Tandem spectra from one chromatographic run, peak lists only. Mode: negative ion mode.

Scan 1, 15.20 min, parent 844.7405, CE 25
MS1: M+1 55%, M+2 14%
- VERY STRONG: 279.2328
- WEAK: 230.7581; 301.2216; 255.2352; 455.6823; 578.3110; 126.1637; 395.1909; 240.9941

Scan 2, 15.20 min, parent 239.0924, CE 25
- VERY STRONG: 195.1389; 227.2064; 239.0925
- STRONG: 223.0284; 195.1019; 151.1120; 195.1745
- MEDIUM: 110.9435

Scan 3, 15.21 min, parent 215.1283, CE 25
- VERY STRONG: 215.0094
- WEAK: 215.1282; 215.0588; 214.9706; 215.0485

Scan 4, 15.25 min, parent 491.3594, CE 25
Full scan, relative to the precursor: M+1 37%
- VERY STRONG: 301.2325
- STRONG: 363.8784; 294.2185
- MEDIUM: 144.9064; 358.0169

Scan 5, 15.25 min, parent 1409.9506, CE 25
- VERY STRONG: 301.2358; 279.2329
- STRONG: 152.9946; 241.2182; 78.9577; 1190.9264; 415.2250; 258.8732; 114.8544; 260.0586

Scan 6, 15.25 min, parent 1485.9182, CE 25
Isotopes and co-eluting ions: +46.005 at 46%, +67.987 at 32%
- VERY STRONG: 279.2332
- STRONG: 1485.9280; 415.2244
- MEDIUM: 869.4094; 152.9952; 974.3367; 988.3539; 380.1063; 401.1079; 82.9291

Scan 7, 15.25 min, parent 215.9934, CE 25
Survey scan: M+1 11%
- VERY STRONG: 215.9929
- WEAK: 144.0080

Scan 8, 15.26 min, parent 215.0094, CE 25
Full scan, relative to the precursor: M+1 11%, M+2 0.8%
- VERY STRONG: 215.0093
- WEAK: 214.9598; 215.1277

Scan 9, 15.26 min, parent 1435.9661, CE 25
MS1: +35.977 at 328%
- VERY STRONG: 279.2329
- STRONG: 1435.9606; 152.9951; 415.2259; 267.2330; 78.9577; 695.4659; 683.4667
- MEDIUM: 433.2360; 403.2264

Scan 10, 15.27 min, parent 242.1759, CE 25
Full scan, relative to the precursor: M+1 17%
- VERY STRONG: 242.1758
- MEDIUM: 225.1496; 110.9340

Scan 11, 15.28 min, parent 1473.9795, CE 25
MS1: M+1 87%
- VERY STRONG: 279.2328
- STRONG: 415.2257; 152.9950; 1473.9796; 695.4666; 305.2486; 721.4822; 78.9579
- MEDIUM: 433.2359; 441.2406

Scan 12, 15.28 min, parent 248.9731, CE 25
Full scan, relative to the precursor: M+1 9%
- VERY STRONG: 248.9732
- WEAK: 249.0353; 249.0219

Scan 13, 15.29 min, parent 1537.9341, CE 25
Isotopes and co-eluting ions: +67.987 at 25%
- VERY STRONG: 1469.9495; 279.2328
- STRONG: 853.4410
- MEDIUM: 415.2274; 152.9953; 229.1559; 163.3274; 407.0204
- WEAK: 101.6249; 103.0903

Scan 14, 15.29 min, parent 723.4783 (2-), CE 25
- VERY STRONG: 279.2331
- MEDIUM: 415.2264; 152.9952; 280.2350
- WEAK: 283.2657; 677.6705; 419.2562; 301.2225; 592.3663; 416.2325

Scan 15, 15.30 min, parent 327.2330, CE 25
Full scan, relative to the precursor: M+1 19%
- VERY STRONG: 327.2284; 283.2440; 301.2369
- STRONG: 75.0077

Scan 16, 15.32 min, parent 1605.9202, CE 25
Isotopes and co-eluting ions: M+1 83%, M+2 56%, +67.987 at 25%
- VERY STRONG: 1469.9391; 279.2329
- STRONG: 301.2194; 853.4302; 415.2242; 78.6743
- MEDIUM: 178.9002; 85.2959; 80.0729; 116.0610

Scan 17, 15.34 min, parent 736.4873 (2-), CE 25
- VERY STRONG: 279.2325
- STRONG: 415.2278; 305.2483
- MEDIUM: 230.1950; 1063.8361; 260.1907; 144.8910; 152.9954; 908.0798; 1119.0251

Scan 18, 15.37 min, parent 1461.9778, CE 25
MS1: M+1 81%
- VERY STRONG: 279.2328
- STRONG: 415.2246; 152.9945
- MEDIUM: 658.0535; 78.9575; 656.2785; 655.9922; 162.8347; 277.2152; 121.0230

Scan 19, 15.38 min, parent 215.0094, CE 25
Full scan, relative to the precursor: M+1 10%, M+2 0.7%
- VERY STRONG: 215.0093
- WEAK: 215.1279; 214.9598; 215.0574; 215.0483

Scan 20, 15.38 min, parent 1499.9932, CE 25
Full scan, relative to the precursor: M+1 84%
- VERY STRONG: 279.2330
- STRONG: 415.2265; 152.9950; 1499.9869; 78.9579
- MEDIUM: 433.2358; 281.2473; 745.4827; 305.2499; 721.4786

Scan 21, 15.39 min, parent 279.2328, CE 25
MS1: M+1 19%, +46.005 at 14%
- VERY STRONG: 279.2328
- WEAK: 187.7722

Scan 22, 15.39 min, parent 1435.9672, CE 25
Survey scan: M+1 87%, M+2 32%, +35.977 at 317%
- VERY STRONG: 279.2323
- STRONG: 152.9954; 415.2263; 1435.9545; 267.2335; 695.4641
- MEDIUM: 683.4670; 78.9579; 403.2272; 433.2339

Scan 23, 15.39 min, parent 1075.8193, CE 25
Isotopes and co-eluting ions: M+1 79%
- VERY STRONG: 279.2329; 1075.8121; 795.5817
- STRONG: 375.3269
- MEDIUM: 533.3530; 471.3498

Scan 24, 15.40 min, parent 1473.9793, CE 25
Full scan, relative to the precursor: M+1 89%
- VERY STRONG: 279.2328
- STRONG: 415.2257; 152.9950; 1473.9786
- MEDIUM: 78.9579; 305.2485; 721.4828; 695.4663; 433.2362; 281.2486

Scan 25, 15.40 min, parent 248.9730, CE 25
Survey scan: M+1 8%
- VERY STRONG: 248.9729
- WEAK: 112.9848

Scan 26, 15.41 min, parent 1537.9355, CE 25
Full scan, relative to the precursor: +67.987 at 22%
- VERY STRONG: 1469.9407; 279.2325
- STRONG: 853.4418; 415.2232
- MEDIUM: 229.4424; 152.9946; 267.9844; 168.0584; 156.5521; 106.8238

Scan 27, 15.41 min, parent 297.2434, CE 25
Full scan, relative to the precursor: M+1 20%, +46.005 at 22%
- VERY STRONG: 297.2433
- WEAK: 253.2517

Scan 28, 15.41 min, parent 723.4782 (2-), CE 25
- VERY STRONG: 279.2328
- STRONG: 415.2260
- MEDIUM: 152.9956; 280.2357; 283.2637; 723.4858
- WEAK: 87.6541; 902.0405; 419.2575; 1167.7161

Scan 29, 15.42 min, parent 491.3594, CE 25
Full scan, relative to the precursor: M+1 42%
- VERY STRONG: 301.2278; 282.6323; 135.7713; 180.5012; 103.2926; 166.8185; 146.4595

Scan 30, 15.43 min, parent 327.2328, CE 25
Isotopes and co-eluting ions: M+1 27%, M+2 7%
- VERY STRONG: 283.2437; 301.2428; 301.2012; 75.0075
- STRONG: 130.9362

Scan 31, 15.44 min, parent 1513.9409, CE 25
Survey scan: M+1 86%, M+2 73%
- VERY STRONG: 1445.9480
- STRONG: 228.7985; 87.6578; 123.6367; 816.9786; 301.2133; 279.2317; 159.9438; 87.2113

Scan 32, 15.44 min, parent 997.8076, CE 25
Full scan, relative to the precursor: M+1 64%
- VERY STRONG: 281.2486; 997.8029
- STRONG: 279.2318; 280.9243
- MEDIUM: 355.1528; 110.9376; 79.0009

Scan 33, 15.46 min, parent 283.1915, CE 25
- VERY STRONG: 283.1939
- STRONG: 265.1798
- MEDIUM: 221.1902; 251.7572; 130.8938

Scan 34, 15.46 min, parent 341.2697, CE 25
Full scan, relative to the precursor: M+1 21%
- VERY STRONG: 75.0076
- STRONG: 283.2655; 297.2428; 281.0887; 239.0420
- MEDIUM: 301.2233; 168.0471; 106.0448

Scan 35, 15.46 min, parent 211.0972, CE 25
- VERY STRONG: 211.0974; 178.8576; 167.1065
- STRONG: 167.1432; 167.0707; 179.8595
- MEDIUM: 149.0966; 183.1392

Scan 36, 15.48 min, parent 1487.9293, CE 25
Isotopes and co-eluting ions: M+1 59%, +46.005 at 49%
- VERY STRONG: 279.2330; 1487.9436; 301.2147
- STRONG: 415.2259; 152.9948
- MEDIUM: 144.9079; 1417.6228; 303.0727

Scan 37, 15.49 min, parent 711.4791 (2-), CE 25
- VERY STRONG: 279.2342
- STRONG: 281.2477; 280.2350; 301.2045; 301.2398
- MEDIUM: 253.2175; 544.1256; 482.8015; 235.9135; 201.9572

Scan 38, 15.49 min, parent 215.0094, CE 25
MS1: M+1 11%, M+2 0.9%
- VERY STRONG: 215.0093
- WEAK: 215.1276; 215.0587; 214.9612; 215.0480; 214.9702

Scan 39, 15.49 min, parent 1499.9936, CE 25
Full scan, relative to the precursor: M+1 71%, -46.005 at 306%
- VERY STRONG: 279.2331; 1499.9843
- STRONG: 415.2244; 152.9949; 78.9580
- MEDIUM: 280.2360; 307.2635; 433.2383; 281.2465; 745.4802

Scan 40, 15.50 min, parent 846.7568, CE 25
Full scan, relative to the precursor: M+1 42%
- VERY STRONG: 279.2333
- MEDIUM: 231.7431; 786.6693; 115.9533; 181.0563; 243.0036; 138.9764

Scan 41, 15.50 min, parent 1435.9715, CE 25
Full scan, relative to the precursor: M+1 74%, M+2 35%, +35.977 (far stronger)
- VERY STRONG: 279.2324
- STRONG: 152.9950; 415.2249; 267.2339; 1435.9559; 301.2432; 301.2042
- MEDIUM: 695.4659; 320.7335; 78.9579

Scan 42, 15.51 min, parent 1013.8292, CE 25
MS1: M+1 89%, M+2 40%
- VERY STRONG: 953.8071
- STRONG: 669.5370; 283.2664
- MEDIUM: 357.7801; 393.9845; 187.9623; 121.1515

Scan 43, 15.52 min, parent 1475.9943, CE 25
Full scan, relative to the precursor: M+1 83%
- VERY STRONG: 279.2330
- STRONG: 415.2260; 152.9951; 1475.9961; 695.4670; 723.4982
- MEDIUM: 307.2644; 78.9579; 433.2365
- WEAK: 443.2575

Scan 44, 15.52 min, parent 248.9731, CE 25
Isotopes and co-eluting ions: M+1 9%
- VERY STRONG: 248.9732
- WEAK: 249.0349; 248.9114; 249.1498

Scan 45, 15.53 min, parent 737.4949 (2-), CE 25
- VERY STRONG: 279.2331
- STRONG: 307.2646; 415.2264
- MEDIUM: 280.2361; 152.9948; 301.2286; 305.2489; 281.2489
- WEAK: 308.2690; 443.2562

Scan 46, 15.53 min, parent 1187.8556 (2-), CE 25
- VERY STRONG: 279.2331
- STRONG: 281.2487; 415.2260; 280.2363
- MEDIUM: 724.9889; 724.4877; 152.9952; 416.2294; 282.2516
- WEAK: 417.2393

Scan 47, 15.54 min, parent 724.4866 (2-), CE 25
- VERY STRONG: 279.2329
- STRONG: 281.2484; 415.2255
- MEDIUM: 280.2359; 152.9950; 724.4882
- WEAK: 282.2523; 416.2286; 417.2421; 593.3790

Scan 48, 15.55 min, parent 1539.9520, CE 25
- VERY STRONG: 1471.9675; 279.2340
- STRONG: 227.1342; 281.2487
- MEDIUM: 110.9404; 415.2235; 855.4614; 757.3367; 153.0899; 301.2043

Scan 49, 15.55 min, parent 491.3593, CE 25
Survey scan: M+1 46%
- VERY STRONG: 301.2330
- STRONG: 98.2777; 109.8123; 361.4057; 85.3585; 76.9658

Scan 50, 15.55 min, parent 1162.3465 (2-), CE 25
- VERY STRONG: 279.2330
- STRONG: 281.2486; 415.2254
- MEDIUM: 724.4889; 280.2367; 152.9952; 228.7586; 301.2179; 1883.7312; 76.7234

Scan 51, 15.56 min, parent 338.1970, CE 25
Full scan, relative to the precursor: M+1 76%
- VERY STRONG: 98.2669; 144.8962; 301.2069; 243.5661; 144.4712; 191.7418

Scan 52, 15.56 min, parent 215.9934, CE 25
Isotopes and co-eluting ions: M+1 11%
- VERY STRONG: 215.9934
- WEAK: 144.0082

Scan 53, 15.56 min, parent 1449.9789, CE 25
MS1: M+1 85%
- VERY STRONG: 279.2329
- STRONG: 415.2256; 152.9950; 1449.9797; 697.4815; 695.4663; 281.2484
- MEDIUM: 78.9579; 433.2361; 417.2409

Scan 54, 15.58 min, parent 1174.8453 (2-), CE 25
- VERY STRONG: 279.2330
- STRONG: 281.2483; 415.2247
- MEDIUM: 280.2362; 152.9949; 301.2210; 724.9869; 1015.6781; 898.3817; 282.2532

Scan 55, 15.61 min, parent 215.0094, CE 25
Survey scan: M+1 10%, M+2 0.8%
- VERY STRONG: 215.0094
- WEAK: 215.0584; 215.1276; 214.9608; 215.0486

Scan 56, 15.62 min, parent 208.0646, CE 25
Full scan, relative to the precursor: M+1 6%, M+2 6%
- VERY STRONG: 208.0643
- WEAK: 164.1070

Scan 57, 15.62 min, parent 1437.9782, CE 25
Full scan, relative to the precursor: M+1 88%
- VERY STRONG: 279.2326; 1437.9760; 152.9947
- STRONG: 415.2252; 267.2336; 78.9579; 301.2065; 281.2481; 683.4647
- MEDIUM: 301.2477

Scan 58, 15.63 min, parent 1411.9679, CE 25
- VERY STRONG: 279.2331; 78.9579; 241.2171; 152.9949
- STRONG: 1379.2770; 377.2089; 423.9848; 157.8128; 214.8043

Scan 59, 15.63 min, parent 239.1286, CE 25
- VERY STRONG: 195.1381; 239.1288
- STRONG: 223.0276; 195.1021; 207.8557
- MEDIUM: 177.0741

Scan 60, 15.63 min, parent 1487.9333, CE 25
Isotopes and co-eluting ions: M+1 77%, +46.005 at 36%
- VERY STRONG: 279.2338; 1487.9341
- STRONG: 415.2263; 152.9957; 281.2467; 484.5568

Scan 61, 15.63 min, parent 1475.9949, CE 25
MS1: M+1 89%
- VERY STRONG: 279.2329
- STRONG: 415.2256; 152.9950; 1475.9940; 78.9579; 695.4664
- MEDIUM: 723.4973; 307.2642; 433.2360; 305.2485

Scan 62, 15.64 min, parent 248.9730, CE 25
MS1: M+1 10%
- VERY STRONG: 248.9730
- WEAK: 112.9849

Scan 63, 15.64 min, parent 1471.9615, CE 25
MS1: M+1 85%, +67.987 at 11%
- VERY STRONG: 1471.9604; 279.2328
- STRONG: 415.2252; 855.4557; 853.4413
- MEDIUM: 281.2486; 152.9950; 301.2119
- WEAK: 280.2359; 591.2122

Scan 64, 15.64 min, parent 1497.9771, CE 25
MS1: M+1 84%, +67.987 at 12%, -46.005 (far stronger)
- VERY STRONG: 279.2331; 1497.9763
- STRONG: 415.2260; 152.9952
- MEDIUM: 853.4458; 881.4742; 307.2646; 78.9579; 281.2486; 305.2486

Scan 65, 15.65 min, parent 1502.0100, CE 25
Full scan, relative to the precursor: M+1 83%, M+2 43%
- VERY STRONG: 279.2328
- STRONG: 152.9951; 1502.0070; 415.2262; 305.2477; 78.9579; 721.4789
- MEDIUM: 723.4952; 307.2634; 433.2338

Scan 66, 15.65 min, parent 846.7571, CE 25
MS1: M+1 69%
- VERY STRONG: 281.2485
- MEDIUM: 786.6540; 301.2069; 497.5318; 360.3100; 285.6877; 462.1494; 167.9546; 283.0728

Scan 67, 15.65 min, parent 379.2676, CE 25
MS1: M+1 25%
- VERY STRONG: 174.9550; 301.2184; 331.5747; 231.2980; 254.1371; 94.8240

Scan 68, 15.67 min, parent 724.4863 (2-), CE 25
- VERY STRONG: 279.2328
- STRONG: 281.2483; 415.2261
- MEDIUM: 280.2358; 152.9950; 301.2226
- WEAK: 724.4935; 282.2503; 416.2279; 1139.5951

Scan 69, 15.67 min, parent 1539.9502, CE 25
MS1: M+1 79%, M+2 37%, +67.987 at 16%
- VERY STRONG: 1471.9564; 279.2328
- STRONG: 301.2064; 853.4431; 415.2249
- MEDIUM: 855.4520; 152.9953; 281.2496; 301.2482; 110.9435

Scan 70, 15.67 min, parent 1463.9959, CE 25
- VERY STRONG: 279.2330
- STRONG: 415.2247; 152.9949; 280.2368; 78.9579; 295.2637
- MEDIUM: 433.2382; 416.2298; 696.4663; 712.5017

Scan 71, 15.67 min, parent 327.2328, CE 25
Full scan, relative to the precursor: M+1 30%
- VERY STRONG: 327.2285; 283.2437
- STRONG: 75.0075
- MEDIUM: 94.9652; 110.9449

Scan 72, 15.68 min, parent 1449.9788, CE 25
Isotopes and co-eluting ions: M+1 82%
- VERY STRONG: 279.2327
- STRONG: 415.2253; 152.9949; 1449.9788; 697.4807; 695.4659; 78.9578; 281.2481
- MEDIUM: 433.2357; 280.2360

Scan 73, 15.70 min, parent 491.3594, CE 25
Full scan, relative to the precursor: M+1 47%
- VERY STRONG: 301.2286
- STRONG: 208.6045; 128.0091; 126.2200; 127.1288

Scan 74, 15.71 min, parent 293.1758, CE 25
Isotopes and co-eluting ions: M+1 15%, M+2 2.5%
- VERY STRONG: 236.1050; 221.1543; 293.1779
- MEDIUM: 220.1463; 193.1593; 249.1861
- WEAK: 236.0777; 236.1333

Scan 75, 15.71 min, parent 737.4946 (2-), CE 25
- VERY STRONG: 279.2329
- STRONG: 307.2639
- MEDIUM: 415.2249; 301.2043; 301.2467; 152.9949; 281.2483; 280.2361; 305.2463; 98.2764

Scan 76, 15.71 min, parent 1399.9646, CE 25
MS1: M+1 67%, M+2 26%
- VERY STRONG: 1399.9756; 279.2338; 253.2189; 152.9956; 281.2496
- STRONG: 255.2340; 227.2024; 78.9581; 415.2265; 669.4543

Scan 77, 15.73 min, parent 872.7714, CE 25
- VERY STRONG: 279.2322
- STRONG: 231.2975; 98.2769; 78.1147; 115.9085; 196.5374; 164.7773; 82.9287
- MEDIUM: 81.3431; 247.3609

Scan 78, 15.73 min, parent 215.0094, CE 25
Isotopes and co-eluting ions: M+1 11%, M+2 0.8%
- VERY STRONG: 215.0093
- WEAK: 215.1275; 215.0588; 214.9609; 214.9705

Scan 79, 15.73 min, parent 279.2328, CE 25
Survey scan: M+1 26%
- VERY STRONG: 279.2328
- MEDIUM: 279.1616
- WEAK: 279.1247; 279.2035; 279.0900

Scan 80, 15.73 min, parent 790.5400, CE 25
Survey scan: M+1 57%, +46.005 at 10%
- VERY STRONG: 327.2306; 790.5482; 283.2639
- STRONG: 480.3096; 301.2043; 283.2361
- MEDIUM: 91.9154; 86.9406; 80.8678

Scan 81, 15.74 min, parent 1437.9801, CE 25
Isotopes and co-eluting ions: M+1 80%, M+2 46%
- VERY STRONG: 279.2338; 152.9954
- STRONG: 1437.9747; 267.2325; 78.9578; 415.2242; 281.2478; 697.4825
- MEDIUM: 433.2336; 403.2246

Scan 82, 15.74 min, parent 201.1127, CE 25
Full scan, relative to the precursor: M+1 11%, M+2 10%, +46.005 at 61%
- VERY STRONG: 201.1127
- STRONG: 139.1119
- MEDIUM: 183.1017; 158.8922; 157.0862; 139.0757; 97.0281; 183.0665
- WEAK: 159.8925; 163.8431

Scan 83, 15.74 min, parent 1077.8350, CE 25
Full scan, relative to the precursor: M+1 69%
- VERY STRONG: 1077.8324
- STRONG: 301.2258; 279.2329; 821.5975; 797.5949; 401.3433; 255.2340
- MEDIUM: 281.2492; 375.3276; 76.9886

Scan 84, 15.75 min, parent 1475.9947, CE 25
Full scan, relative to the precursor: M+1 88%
- VERY STRONG: 279.2328
- STRONG: 415.2258; 152.9949; 1475.9919; 78.9579
- MEDIUM: 723.4980; 695.4662; 307.2643; 433.2364; 281.2487

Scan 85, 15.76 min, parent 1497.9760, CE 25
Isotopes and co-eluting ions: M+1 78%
- VERY STRONG: 279.2329; 1497.9725
- STRONG: 301.2202; 415.2248; 152.9951; 853.4411
- MEDIUM: 881.4714; 307.2648; 78.9579; 724.8557

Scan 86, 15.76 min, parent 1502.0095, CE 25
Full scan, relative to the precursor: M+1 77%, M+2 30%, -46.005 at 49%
- VERY STRONG: 279.2330; 152.9953
- STRONG: 415.2274; 301.2262; 721.4863; 307.2649; 78.9579
- MEDIUM: 305.2490; 433.2342; 441.2405

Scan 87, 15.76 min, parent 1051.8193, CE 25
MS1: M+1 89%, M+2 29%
- VERY STRONG: 1051.8224; 795.5775; 255.2321
- STRONG: 375.3254; 279.2331
- MEDIUM: 533.3484; 301.2144; 471.3491; 884.5487; 522.4327

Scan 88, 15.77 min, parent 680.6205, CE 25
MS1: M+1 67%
- VERY STRONG: 301.2384; 98.2771; 80.2882
- STRONG: 79.4178; 121.1888

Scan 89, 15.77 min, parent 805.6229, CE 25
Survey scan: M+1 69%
- VERY STRONG: 627.5203; 745.5513; 281.2481; 759.6163
- STRONG: 282.2534; 168.0586; 409.4972; 707.4093; 372.9576; 113.0465

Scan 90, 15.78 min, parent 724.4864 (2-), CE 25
- VERY STRONG: 279.2330
- STRONG: 281.2486
- MEDIUM: 415.2249; 280.2368; 152.9949; 724.4899
- WEAK: 417.2395; 416.2294; 228.0656; 1169.7334

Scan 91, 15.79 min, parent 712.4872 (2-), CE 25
- VERY STRONG: 279.2331; 281.2484
- STRONG: 255.2327
- MEDIUM: 253.2171; 415.2261; 417.2412; 280.2364; 230.6536; 152.9948; 809.9028

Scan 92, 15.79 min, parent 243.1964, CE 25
- VERY STRONG: 243.1981; 174.9555
- STRONG: 225.1486
- MEDIUM: 146.9601; 197.1909; 224.0879; 125.0959; 107.1185; 151.8171

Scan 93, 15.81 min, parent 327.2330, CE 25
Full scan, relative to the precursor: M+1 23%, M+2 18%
- VERY STRONG: 283.2436; 75.0077
- STRONG: 102.0823; 144.8967; 257.1284

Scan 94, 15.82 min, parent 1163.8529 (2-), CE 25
- VERY STRONG: 279.2331; 281.2486
- STRONG: 415.2248
- MEDIUM: 282.2518; 152.9951; 280.2364; 725.9968; 87.6618; 255.2338; 417.2453

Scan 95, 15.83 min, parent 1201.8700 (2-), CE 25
- VERY STRONG: 279.2331; 281.2485
- STRONG: 280.2362; 415.2274
- MEDIUM: 282.2511; 725.9973; 152.9953; 725.4959; 307.2650; 417.2413

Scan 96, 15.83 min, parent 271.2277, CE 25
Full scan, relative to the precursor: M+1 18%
- VERY STRONG: 271.2277
- WEAK: 225.2214

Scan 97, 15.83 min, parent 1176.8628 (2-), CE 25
- VERY STRONG: 279.2330; 281.2484
- STRONG: 280.2369; 725.9930; 415.2253; 282.2509; 301.2245
- MEDIUM: 152.9952; 725.4945; 417.2403

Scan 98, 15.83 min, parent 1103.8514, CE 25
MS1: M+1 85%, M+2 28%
- VERY STRONG: 279.2328; 1103.8506; 823.6089
- STRONG: 403.3600
- MEDIUM: 499.3818; 301.2129; 561.3791; 406.1767

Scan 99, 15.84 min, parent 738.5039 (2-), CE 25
- VERY STRONG: 279.2329; 307.2640
- STRONG: 281.2483; 415.2256
- MEDIUM: 738.5069; 303.2335; 152.9951; 280.2359; 301.2099; 255.2323

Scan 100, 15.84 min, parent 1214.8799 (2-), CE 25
- VERY STRONG: 279.2326; 281.2488
- STRONG: 415.2222; 307.2646; 152.9946
- MEDIUM: 230.3488; 280.2347; 2071.5667; 308.2683; 173.4056

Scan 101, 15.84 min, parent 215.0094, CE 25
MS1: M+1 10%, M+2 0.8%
- VERY STRONG: 215.0093
- WEAK: 215.1278; 215.0586; 214.9610; 214.9705; 215.0483

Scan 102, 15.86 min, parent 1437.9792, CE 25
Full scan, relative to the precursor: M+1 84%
- VERY STRONG: 279.2335; 152.9951; 1437.9718
- STRONG: 415.2249; 1300.7391; 320.0499; 327.2964; 379.2219; 231.2905; 329.9575

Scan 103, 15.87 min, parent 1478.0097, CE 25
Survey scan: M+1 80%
- VERY STRONG: 279.2327
- STRONG: 415.2255; 152.9949; 1478.0090; 78.9579; 281.2484; 723.4975; 697.4814
- MEDIUM: 307.2639; 433.2359

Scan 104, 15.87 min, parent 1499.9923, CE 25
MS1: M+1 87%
- VERY STRONG: 1499.9939; 279.2330
- STRONG: 301.2380; 152.9948; 415.2253; 855.4556
- MEDIUM: 307.2627; 281.2497; 881.4680; 301.1968

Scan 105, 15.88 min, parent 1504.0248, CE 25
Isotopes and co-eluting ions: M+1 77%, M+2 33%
- VERY STRONG: 279.2331; 723.5004
- STRONG: 307.2636; 415.2243; 1504.0292; 78.9580; 152.9950; 301.2219
- MEDIUM: 433.2363; 443.2526

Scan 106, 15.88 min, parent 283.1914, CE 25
- VERY STRONG: 283.1937
- MEDIUM: 265.1807; 239.2025; 232.8465; 249.8827; 221.1923

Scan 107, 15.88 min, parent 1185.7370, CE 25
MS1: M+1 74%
- VERY STRONG: 152.9947; 279.2296; 1185.7290; 433.2344; 301.2237
- STRONG: 415.2269; 695.4657; 110.9484
- MEDIUM: 979.3114; 376.3286

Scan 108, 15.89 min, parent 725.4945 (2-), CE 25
- VERY STRONG: 279.2329; 281.2484
- STRONG: 415.2255
- MEDIUM: 280.2362; 152.9951; 282.2517; 417.2405; 725.4949; 416.2298
- WEAK: 283.2631

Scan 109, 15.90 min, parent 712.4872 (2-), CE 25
- VERY STRONG: 279.2329; 281.2483
- STRONG: 255.2323
- MEDIUM: 415.2257; 152.9946; 253.2171; 280.2368; 282.2519; 391.2253; 712.4890

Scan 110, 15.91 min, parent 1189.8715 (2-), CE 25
- VERY STRONG: 279.2331; 281.2481
- STRONG: 415.2263; 280.2371
- MEDIUM: 307.2650; 282.2530; 725.4911; 152.9946; 725.9979; 595.4814

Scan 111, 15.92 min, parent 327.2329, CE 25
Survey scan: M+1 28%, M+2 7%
- VERY STRONG: 283.2423
- STRONG: 128.0514; 144.9031; 172.0809

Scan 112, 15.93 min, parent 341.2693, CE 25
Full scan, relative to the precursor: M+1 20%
- VERY STRONG: 75.0076; 297.2440
- STRONG: 281.0892; 313.2397; 283.2640; 341.2711; 89.0235; 239.0414
- MEDIUM: 301.2098; 137.8931

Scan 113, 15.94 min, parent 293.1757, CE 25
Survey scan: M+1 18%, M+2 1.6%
- VERY STRONG: 236.1051; 221.1544; 293.1778
- STRONG: 193.1590
- MEDIUM: 220.1464; 249.1855
- WEAK: 236.1327

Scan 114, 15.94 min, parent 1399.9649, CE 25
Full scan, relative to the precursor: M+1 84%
- VERY STRONG: 255.2330; 1399.9729; 152.9949; 279.2315; 671.4596
- STRONG: 391.2253; 78.9578; 281.2484; 301.2257; 409.2352

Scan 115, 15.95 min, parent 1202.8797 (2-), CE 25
- VERY STRONG: 279.2329; 281.2483
- STRONG: 307.2641; 415.2257; 280.2358; 739.0024
- MEDIUM: 152.9951; 301.2104; 738.5106; 309.2792

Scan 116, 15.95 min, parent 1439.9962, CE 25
- VERY STRONG: 301.2396
- STRONG: 152.9948; 78.9580; 281.2498; 279.2325; 433.2335; 498.7009; 469.7721; 99.9089

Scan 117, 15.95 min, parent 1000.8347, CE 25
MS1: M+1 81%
- VERY STRONG: 327.2306; 227.8035; 301.2321; 531.8134; 140.1692; 342.3606; 152.8829; 119.9157; 116.0474; 242.2924

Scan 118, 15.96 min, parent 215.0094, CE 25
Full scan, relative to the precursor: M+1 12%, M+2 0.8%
- VERY STRONG: 215.0093
- WEAK: 215.1280; 214.9608; 215.0587; 214.9704

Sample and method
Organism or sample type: Mus musculus
MS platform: Thermo Q Exactive Plus Orbitrap
Preparation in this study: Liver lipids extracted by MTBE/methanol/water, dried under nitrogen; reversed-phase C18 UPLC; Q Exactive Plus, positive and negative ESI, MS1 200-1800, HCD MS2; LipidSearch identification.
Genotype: wild type
Material: liver
Treatment: 24 h fasting, no NAC
Method: negative mode, reversed phase C18
Run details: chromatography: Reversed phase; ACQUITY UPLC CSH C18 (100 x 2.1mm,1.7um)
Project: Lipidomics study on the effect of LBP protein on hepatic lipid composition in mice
